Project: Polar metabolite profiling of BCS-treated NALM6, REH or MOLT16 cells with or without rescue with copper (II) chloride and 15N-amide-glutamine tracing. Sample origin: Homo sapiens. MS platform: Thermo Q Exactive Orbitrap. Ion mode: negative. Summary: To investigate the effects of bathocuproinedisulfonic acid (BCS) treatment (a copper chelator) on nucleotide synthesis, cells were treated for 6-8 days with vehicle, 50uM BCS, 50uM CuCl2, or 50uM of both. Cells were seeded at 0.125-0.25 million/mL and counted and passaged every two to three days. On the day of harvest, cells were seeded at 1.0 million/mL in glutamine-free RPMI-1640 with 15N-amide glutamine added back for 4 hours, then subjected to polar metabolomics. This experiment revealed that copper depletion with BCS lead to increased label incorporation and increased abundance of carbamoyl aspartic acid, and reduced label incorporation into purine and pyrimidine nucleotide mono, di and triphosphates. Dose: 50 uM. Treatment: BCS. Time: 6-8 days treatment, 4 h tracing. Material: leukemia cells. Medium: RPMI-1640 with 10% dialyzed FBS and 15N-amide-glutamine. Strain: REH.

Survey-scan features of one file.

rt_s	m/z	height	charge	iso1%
635	310.989	2.3e5	-	-
637	453.995	4.4e5	-	-
637	484.077	2.6e6	1	17
637	245.972	2.5e6	1	9
637	201.005	1.4e6	1	7
637	467.045	6.1e5	1	17
637	482.083	5.1e5	-	-
637	154.982	3.9e5	-	-
637	451.051	1.7e5	-	-
638	337.090	4.9e5	1	14
638	232.047	2.0e5	-	-
640	302.053	2.1e6	1	14
640	384.082	8.3e5	1	10
640	103.004	5.4e5	-	-
640	483.081	1.9e5	-	-
640	190.074	1.7e5	-	-
641	333.060	1.3e6	1	10
641	323.063	5.7e5	-	-
641	172.027	3.4e5	-	-
641	351.094	2.3e5	1	21
643	221.061	6.0e5	-	-
643	86.025	3.0e5	-	-
643	593.190	2.0e5	-	-
643	116.985	1.7e5	-	-
646	351.038	8.6e5	1	13
646	396.971	3.9e5	-	-
646	317.033	2.8e5	-	-
646	258.986	2.3e5	-	-
646	109.042	2.3e5	-	-
646	355.016	1.9e5	-	-
646	115.078	1.7e5	-	-
647	377.018	2.3e6	1	12
647	333.028	6.7e5	-	-
647	318.016	4.9e5	-	-
647	369.032	4.7e5	1	14
647	348.027	4.4e5	-	-
647	106.024	4.3e5	-	-
647	385.027	2.9e5	-	-
647	387.043	2.5e5	-	-
647	350.042	2.2e5	-	-
647	78.959	2.1e5	-	-
647	392.029	1.6e5	-	-
647	332.032	1.6e5	-	-
648	394.032	6.5e5	-	-
648	275.022	2.8e5	-	-
649	395.027	2.5e6	1	16
649	319.012	1.7e6	1	10
649	349.023	1.7e6	1	10
649	243.063	1.3e6	-	-
649	127.005	8.4e5	-	-
649	376.022	6.6e5	-	-
649	362.006	6.3e5	-	-
649	161.047	4.1e5	-	-
649	198.987	3.7e5	-	-
649	335.976	2.7e5	-	-
649	360.027	2.7e5	-	-
650	321.028	1.9e5	-	-
650	96.970	1.5e6	-	-
650	578.961	1.4e6	1	27
650	361.023	1.0e6	-	-
650	379.966	3.2e5	-	-
650	356.064	2.4e5	-	-
650	453.090	2.3e5	1	25
650	121.042	2.2e5	-	-
650	322.079	2.1e5	-	-
652	289.034	2.1e6	-	-
652	242.056	4.5e5	-	-
652	444.082	3.0e5	-	-
652	183.042	2.2e5	-	-
652	351.021	2.0e5	-	-
652	307.031	1.8e5	-	-
652	193.036	1.7e5	-	-
653	465.089	9.3e5	1	18
653	283.058	2.5e5	-	-
653	138.021	1.5e6	-	-
653	192.053	9.4e5	1	10
653	174.014	3.2e5	-	-
653	359.007	2.8e5	-	-
653	350.074	2.6e5	-	-
653	236.042	2.6e5	-	-
653	213.053	2.3e5	-	-
653	290.100	2.0e5	-	-
653	309.047	1.8e5	-	-
653	198.006	1.6e5	-	-
655	257.982	1.8e6	-	-
655	365.037	1.2e6	1	14
655	350.976	1.9e5	-	-
655	337.042	1.6e5	-	-
656	338.074	9.7e5	-	-
656	290.037	1.7e5	-	-
656	88.988	1.1e6	-	-
656	257.042	2.2e5	-	-
656	206.032	2.0e5	-	-
656	263.053	1.9e5	-	-
657	266.089	7.8e5	1	13
657	389.018	5.0e5	-	-
658	392.017	1.5e6	-	-
658	170.995	8.3e5	-	-
658	146.011	2.6e5	-	-
658	237.026	2.0e5	-	-
